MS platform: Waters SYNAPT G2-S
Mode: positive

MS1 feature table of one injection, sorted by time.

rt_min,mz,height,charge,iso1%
2.98,228.1005,3.1e2,-,-
3.04,331.2079,1.3e3,-,-
3.04,832.6901,8.8e2,-,-
3.04,401.2646,7.4e2,-,-
3.04,830.6744,5.8e2,-,-
3.04,761.5956,5.2e2,-,-
3.04,256.2635,5.1e2,-,-
3.04,709.4470,4.3e2,-,-
3.04,733.5304,4.0e2,-,-
3.04,537.4847,3.8e2,-,-
3.04,347.7341,3.3e2,-,-
3.04,454.6018,3.3e2,-,-
3.12,533.3428,7.1e2,-,-
3.12,351.1405,5.1e2,-,-
3.12,194.1171,5.0e2,-,-
3.12,561.3745,4.9e2,-,-
3.12,383.2539,4.8e2,-,-
3.12,824.7662,4.4e2,-,-
3.12,750.5286,4.3e2,-,-
3.12,318.7183,3.9e2,-,-
3.12,335.1661,3.9e2,-,-
3.12,812.6091,3.8e2,-,-
3.18,335.1245,1.0e3,-,-
3.18,603.5278,6.8e2,-,-
3.18,515.5300,6.7e2,-,-
3.18,519.1377,6.0e2,-,-
3.18,345.1657,5.0e2,-,-
3.18,223.0634,4.9e2,-,-
3.18,283.1741,4.5e2,-,-
3.18,567.3309,4.1e2,-,-
3.18,260.7599,3.5e2,-,-
3.26,158.0122,6.4e2,-,-
3.26,745.5432,5.8e2,1,73
3.26,119.0876,5.2e2,-,-
3.26,732.5458,4.7e2,-,-
3.26,236.1640,4.6e2,-,-
3.26,748.5445,4.4e2,-,-
3.26,367.1507,4.3e2,-,-
3.26,547.3602,3.6e2,-,-
3.26,116.8908,3.5e2,-,-
3.26,764.2120,3.4e2,-,-
3.32,816.6437,1.0e3,-,-
3.32,237.1964,7.3e2,-,-
3.32,437.2046,5.8e2,-,-
3.32,517.3470,5.3e2,-,-
3.32,552.6339,4.8e2,-,-
3.32,291.1628,4.4e2,-,-
3.32,181.1334,3.9e2,-,-
3.32,833.6858,3.5e2,-,-
3.32,564.3610,3.4e2,-,-
3.32,299.1596,2.6e2,-,-
3.40,170.1368,8.0e2,-,-
3.40,818.6750,5.5e2,-,-
3.40,801.6408,5.2e2,-,-
3.40,479.2745,5.0e2,-,-
3.40,802.6313,4.3e2,-,-
3.40,301.0746,4.2e2,-,-
3.40,141.9120,4.2e2,-,-
3.40,287.7784,4.2e2,-,-
3.40,365.1322,4.0e2,-,-
3.40,645.2371,3.9e2,-,-
3.40,238.1790,3.7e2,-,-
3.40,110.0708,3.2e2,-,-
3.46,614.1774,9.4e2,-,-
3.46,827.6445,8.8e2,-,-
3.46,541.2625,7.9e2,-,-
3.46,247.1820,6.8e2,-,-
3.46,549.4840,5.8e2,-,-
3.46,717.3716,5.1e2,-,-
3.46,747.5501,4.9e2,-,-
3.46,575.4953,4.7e2,-,-
3.46,556.4393,4.4e2,-,-
3.46,605.3990,4.1e2,-,-
3.46,264.1959,3.7e2,-,-
3.52,841.6561,1.2e3,-,-
3.52,302.1953,1.1e3,-,-
3.52,643.2356,9.6e2,-,-
3.52,166.1584,7.3e2,-,-
3.52,101.9499,5.6e2,-,-
3.52,240.9863,5.2e2,-,-
3.52,822.7508,3.9e2,-,-
3.60,703.4193,6.9e2,-,-
3.60,717.5130,5.5e2,-,-
3.60,369.4273,5.2e2,-,-
3.60,327.0778,4.8e2,-,-
3.60,452.6053,3.8e2,-,-
3.60,278.1093,3.4e2,-,-
3.60,329.1934,3.4e2,-,-
3.66,210.1571,6.9e2,-,-
3.66,787.6201,6.6e2,-,-
3.66,790.6342,5.9e2,-,-
3.66,213.8466,5.1e2,-,-
3.66,685.4434,4.9e2,-,-
3.66,445.2261,4.0e2,-,-
3.66,328.2112,3.7e2,-,-
3.66,819.6696,3.1e2,-,-
3.66,297.0450,3.1e2,-,-
3.74,214.2522,1.0e3,-,-
3.74,782.1527,8.3e2,-,-
3.74,343.0723,5.5e2,-,-
